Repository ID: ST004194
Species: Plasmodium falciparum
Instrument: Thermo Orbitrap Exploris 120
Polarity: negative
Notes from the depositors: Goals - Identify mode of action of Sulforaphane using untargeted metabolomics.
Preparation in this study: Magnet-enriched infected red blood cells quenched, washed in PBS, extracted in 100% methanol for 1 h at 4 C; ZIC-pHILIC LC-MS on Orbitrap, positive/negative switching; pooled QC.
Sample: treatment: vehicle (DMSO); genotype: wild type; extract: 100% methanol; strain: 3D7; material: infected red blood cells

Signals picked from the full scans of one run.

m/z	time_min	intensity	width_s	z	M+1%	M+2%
179.056	9.01	1.3e5	19	-	-	-
171.077	9.02	9.7e4	18	-	-	-
893.608	9.02	6.3e4	16	1	60	-
462.246	9.04	2.7e5	27	-	-	-
449.234	9.04	1.3e5	26	-	-	-
578.332	9.04	9.6e4	20	-	-	-
742.499	9.05	4.5e5	27	1	20	-
426.192	9.05	1.1e5	16	-	-	-
124.991	9.05	1.0e5	17	-	-	-
514.350	9.07	2.3e5	29	1	22	-
414.170	9.07	2.1e5	16	-	-	-
744.556	9.07	8.6e4	25	1	49	-
577.328	9.08	3.7e5	18	-	-	-
517.334	9.08	1.7e5	30	-	-	-
204.086	9.08	1.1e5	16	-	-	-
803.497	9.08	8.5e4	16	1	49	-
463.249	9.08	6.5e4	31	-	-	-
82.278	9.10	2.2e5	26	-	-	-
514.304	9.10	1.8e5	20	-	-	-
258.098	9.10	9.4e4	15	-	-	-
225.064	9.10	7.7e4	17	-	-	-
92.022	9.10	7.3e4	86	-	-	-
82.389	9.10	7.0e4	25	-	-	-
116.928	9.11	5.8e5	6	-	-	-
157.025	9.11	1.1e5	16	-	-	-
718.306	9.13	2.2e5	15	1	41	-
587.231	9.13	1.1e5	4	-	-	-
350.103	9.14	9.6e4	14	-	-	-
260.089	9.17	1.1e5	16	-	-	-
273.076	9.19	3.0e5	17	-	-	-
356.171	9.19	1.6e5	26	-	-	-
808.119	9.19	1.3e5	12	-	-	-
364.118	9.19	1.0e5	15	-	-	-
258.182	9.19	9.5e4	17	-	-	-
375.142	9.19	6.1e4	15	-	-	-
378.134	9.20	8.9e4	15	1	42	-
403.556	9.20	8.6e4	15	2	29	-
448.230	9.22	6.7e5	26	-	-	-
225.099	9.23	5.1e5	19	1	11	-
288.156	9.25	1.7e5	28	1	18	-
242.078	9.25	6.3e4	20	-	-	-
283.078	9.28	1.1e5	13	-	-	-
116.929	9.30	5.9e5	5	-	-	-
117.929	9.31	6.6e4	17	-	-	-
308.057	9.37	1.3e5	92	-	-	-
175.072	9.42	2.7e5	17	-	-	-
206.047	9.42	1.4e5	86	-	-	-
254.067	9.42	8.7e4	17	-	-	-
422.171	9.42	6.9e4	21	-	-	-
211.084	9.43	5.7e5	19	1	9	-
627.409	9.43	9.3e4	12	-	-	-
251.115	9.48	2.3e5	16	1	14	-
128.072	9.48	2.2e5	14	-	-	-
689.428	9.48	1.9e5	19	1	36	-
201.124	9.48	1.0e5	11	-	-	-
359.157	9.48	9.0e4	19	-	-	-
245.114	9.49	5.1e5	19	1	11	-
591.343	9.49	3.1e5	80	-	-	-
246.109	9.49	1.0e5	15	-	-	-
145.062	9.49	9.9e4	21	-	-	-
216.099	9.49	7.5e4	28	-	-	-
378.097	9.51	8.9e4	14	-	-	-
983.720	9.51	8.0e4	52	-	-	-
731.528	9.53	2.9e5	54	1	15	-
716.474	9.53	8.8e4	46	-	-	-
116.929	9.54	6.2e5	4	-	-	-
758.556	9.54	3.7e5	53	1	24	-
771.568	9.54	1.0e5	44	1	56	-
373.209	9.54	7.9e4	16	-	-	-
203.092	9.54	7.1e4	28	-	-	-
93.020	9.54	6.1e4	8	-	-	-
955.689	9.56	2.7e5	56	1	66	-
330.061	9.56	2.0e5	14	-	-	-
970.708	9.56	1.1e5	54	1	40	-
657.420	9.56	8.8e4	18	-	-	-
663.425	9.56	8.5e4	32	-	-	-
547.317	9.57	2.9e5	83	-	-	-
224.056	9.57	1.8e5	15	-	-	-
144.067	9.57	6.4e4	25	-	-	-
713.474	9.59	6.0e5	48	1	41	32
623.333	9.59	2.0e5	79	-	-	-
426.163	9.59	9.2e4	15	-	-	-
504.210	9.59	6.9e4	16	-	-	-
205.083	9.60	4.5e5	17	1	10	-
745.543	9.60	1.9e5	46	-	-	-
601.382	9.60	8.8e4	15	-	-	-
631.248	9.60	8.3e4	12	-	-	-
75.278	9.60	8.1e4	100	-	-	-
209.067	9.60	6.9e4	19	-	-	-
149.045	9.62	3.5e5	16	-	-	-
679.504	9.62	1.8e5	102	-	-	-
291.091	9.62	1.4e5	16	-	-	-
261.138	9.62	7.7e4	44	-	-	-
503.352	9.62	7.4e4	43	-	-	-
389.270	9.62	7.3e4	54	-	-	-
668.334	9.65	1.7e5	5	1	42	-
93.020	9.65	6.5e4	5	-	-	-
795.434	9.66	5.4e5	5	1	43	-
567.271	9.66	1.6e5	6	-	-	-
587.231	9.66	1.5e5	6	-	-	-
